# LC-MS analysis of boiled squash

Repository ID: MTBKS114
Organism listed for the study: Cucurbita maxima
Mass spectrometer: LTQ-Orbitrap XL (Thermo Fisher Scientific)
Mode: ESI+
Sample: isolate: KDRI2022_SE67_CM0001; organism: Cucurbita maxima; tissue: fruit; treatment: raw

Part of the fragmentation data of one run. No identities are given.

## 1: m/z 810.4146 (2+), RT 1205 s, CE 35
736.609 100
680.004 56
1164.511 22
722.603 15
788.549 14
737.548 12
1165.567 11
681.005 11
1065.546 10
1221.557 9
787.803 9
665.834 9
666.605 8
793.052 8
1222.549 6
735.797 5
1066.573 5
728.170 4
794.103 4
723.523 4
994.329 4
1166.471 4
308.199 3
671.536 2
995.479 2
727.483 2
439.239 2
538.322 2

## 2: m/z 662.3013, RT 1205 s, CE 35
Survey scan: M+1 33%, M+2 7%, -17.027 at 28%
532.351 100
625.718 91
267.776 77
518.356 72
644.477 66
520.103 53
446.446 46
503.144 41
582.949 32
481.858 31
618.279 27
643.848 24
337.755 20
578.974 20
632.607 19
347.233 18
581.319 17
276.193 17
570.222 15
484.450 13
514.172 11
331.997 11
626.715 9
555.334 9
423.286 9
462.419 7
602.309 7
603.406 6

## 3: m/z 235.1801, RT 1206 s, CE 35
86.059 100
87.043 5

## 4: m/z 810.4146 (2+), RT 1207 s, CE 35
736.520 100
679.793 43
1164.508 27
666.003 17
722.587 16
787.794 15
680.424 14
1221.546 13
1065.428 11
793.160 9
801.644 7
1165.615 7
994.404 5
788.514 5
735.796 5
727.501 4
1222.684 4
308.249 4
1066.465 3
538.280 2

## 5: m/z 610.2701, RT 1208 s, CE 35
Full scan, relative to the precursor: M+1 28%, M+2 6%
575.182 100
397.298 67
448.215 63
413.129 21
430.948 18
398.288 17
577.332 17
449.258 15
195.148 13
574.553 12
394.967 10
365.176 10
436.221 8
368.242 8
236.233 5
396.268 5
578.349 4
366.283 3
430.254 3
450.323 3
412.409 3
394.216 3
437.235 2
399.362 2
251.086 2

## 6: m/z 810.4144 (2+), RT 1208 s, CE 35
736.448 100
679.739 41
1164.546 27
666.019 15
680.429 15
722.367 14
787.831 14
1065.488 12
1221.535 11
788.457 7
1165.589 7
793.564 7
801.600 6
727.672 5
994.370 5
792.780 5
1222.602 3
308.182 3
1066.464 2
723.025 2
456.223 2
538.392 2

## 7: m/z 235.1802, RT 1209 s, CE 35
86.009 100
87.133 5

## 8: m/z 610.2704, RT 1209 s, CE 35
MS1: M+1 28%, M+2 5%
575.100 100
397.205 82
448.254 77
413.021 21
398.296 19
577.304 18
449.260 17
195.075 15
436.156 11
365.276 10
431.006 10
430.380 9
368.247 8
395.118 7
578.326 6
236.141 5
366.303 4
269.091 4
251.122 4
233.080 4
592.162 4
394.443 3
450.338 3
348.271 3
336.328 3
224.118 2
437.179 2
399.269 2

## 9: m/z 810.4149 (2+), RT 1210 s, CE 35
736.477 100
679.776 44
1164.415 22
788.048 16
666.028 15
722.502 14
680.439 12
1221.451 10
1065.469 9
793.150 8
1165.495 8
801.624 6
994.361 5
727.797 4
1222.486 3
1066.538 3
456.130 2
1358.594 2
308.280 2
439.189 2

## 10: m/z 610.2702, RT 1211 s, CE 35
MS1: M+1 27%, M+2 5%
397.203 100
448.224 91
575.166 63
398.294 25
577.327 23
449.214 23
195.096 15
436.142 13
413.121 12
365.273 12
430.925 11
368.239 10
236.193 9
578.328 8
268.965 8
395.068 7
574.522 7
251.090 6
233.066 6
412.428 4
366.378 4
399.346 3
437.182 3
450.250 3
592.326 3
224.141 3
591.316 3
348.330 2

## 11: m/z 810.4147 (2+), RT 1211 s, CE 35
736.450 100
679.950 55
1164.518 26
788.026 19
666.010 16
722.649 13
1221.501 11
1065.403 10
801.686 7
793.570 7
1165.479 6
792.817 5
994.337 5
728.046 4
1222.566 3
727.381 3
308.214 3
1066.577 3

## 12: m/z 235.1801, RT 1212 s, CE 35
86.015 100
87.148 7

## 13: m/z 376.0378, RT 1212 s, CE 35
307.943 100
308.980 7

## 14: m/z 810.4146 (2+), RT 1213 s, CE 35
736.400 100
737.036 91
679.860 65
680.520 46
1164.515 41
666.099 28
722.677 24
1165.539 17
1221.554 17
788.633 16
787.848 16
1065.433 15
793.618 12
1222.566 11
727.628 10
1066.423 9
994.485 8
735.778 7
1166.580 6
308.161 5
995.495 5
538.297 4
792.807 4
667.016 4
723.561 3
456.260 3
671.040 3
1223.530 3

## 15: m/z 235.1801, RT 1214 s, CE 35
86.055 100
87.134 5

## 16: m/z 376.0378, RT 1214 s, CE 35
307.968 100
308.932 7

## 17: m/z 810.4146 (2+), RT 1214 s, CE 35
736.316 100
680.036 89
737.046 88
1164.451 35
722.592 25
787.799 19
788.621 19
1165.472 19
665.853 15
1221.457 15
681.021 15
666.584 14
1065.385 14
793.137 12
1222.526 11
727.732 9
994.385 7
1166.488 6
1066.397 6
723.483 5
793.834 5
308.230 5
728.519 4
456.150 4
671.636 3
995.425 3
439.159 3
780.295 3

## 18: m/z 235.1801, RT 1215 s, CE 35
86.029 100
87.151 5

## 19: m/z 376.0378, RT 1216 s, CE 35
307.964 100
309.012 6

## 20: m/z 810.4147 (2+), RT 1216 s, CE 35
736.601 100
679.815 41
680.555 29
1164.545 21
666.233 18
722.649 13
737.518 13
1165.506 12
1221.661 11
788.626 10
787.808 9
1065.484 8
793.633 6
1066.393 6
727.687 6
735.752 6
994.469 5
1222.605 5
792.844 4
1166.506 3
308.195 3
723.500 2
728.523 2
995.445 2
538.425 2

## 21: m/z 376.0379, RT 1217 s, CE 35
307.934 100
309.006 6

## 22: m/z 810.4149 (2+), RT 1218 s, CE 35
737.050 100
736.273 97
680.071 96
1164.532 34
788.034 27
1165.520 18
665.896 17
681.023 17
1065.409 15
793.550 15
722.420 14
1221.591 14
723.180 12
666.603 11
1066.416 9
1222.481 8
994.472 8
728.191 6
788.919 6
1166.510 6
308.237 5
727.469 5
1223.623 4
792.794 4
439.043 4
995.358 3
538.266 3
421.345 3

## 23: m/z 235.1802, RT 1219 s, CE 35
86.026 100
87.054 5

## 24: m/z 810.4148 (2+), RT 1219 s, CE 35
736.313 100
737.067 79
680.009 74
788.237 26
1164.463 25
722.568 21
666.072 18
1165.538 16
681.013 14
1065.460 13
1221.572 13
793.030 8
1066.481 8
1222.548 8
666.951 7
727.697 6
1166.536 6
994.415 6
794.067 6
308.287 5
723.563 4
679.281 3
728.524 3
1223.489 3
456.191 3
787.583 3
538.193 3
555.373 3

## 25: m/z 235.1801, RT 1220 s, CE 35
86.031 100
87.011 6

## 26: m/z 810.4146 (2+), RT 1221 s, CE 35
736.597 100
680.003 54
1164.466 19
666.050 15
788.080 15
722.654 14
1165.497 12
737.533 12
681.023 9
1221.582 9
1065.405 7
793.250 7
1066.450 5
994.359 5
728.231 5
1222.598 4
794.016 4
1166.537 4
727.354 3
789.102 3
723.551 2
1223.534 2
308.254 2
666.909 2

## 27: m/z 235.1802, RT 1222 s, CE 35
86.046 100
87.037 6

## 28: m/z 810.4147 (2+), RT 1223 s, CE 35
736.352 100
680.105 81
737.051 77
788.086 31
1164.480 31
722.668 25
1065.490 16
1221.447 15
1165.467 15
666.545 13
665.806 13
793.555 11
679.501 11
681.091 10
1066.517 8
1222.500 8
994.457 8
727.707 7
1166.472 6
792.715 5
308.158 4
788.999 4
995.497 4
728.578 4
456.445 3
439.198 3
794.385 3
671.151 3

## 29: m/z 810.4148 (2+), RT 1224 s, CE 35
736.359 100
680.027 89
737.060 82
1164.488 38
1165.547 18
788.589 18
787.863 17
722.391 16
680.988 15
666.628 15
665.875 14
1065.433 14
1221.496 11
723.241 10
793.147 10
1222.480 10
794.041 8
728.013 8
1166.660 7
994.408 6
1066.416 6
308.217 4
995.473 4
538.308 3
1223.548 3
671.475 3
456.227 3
439.227 3

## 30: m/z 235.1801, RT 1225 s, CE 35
86.036 100
87.056 5
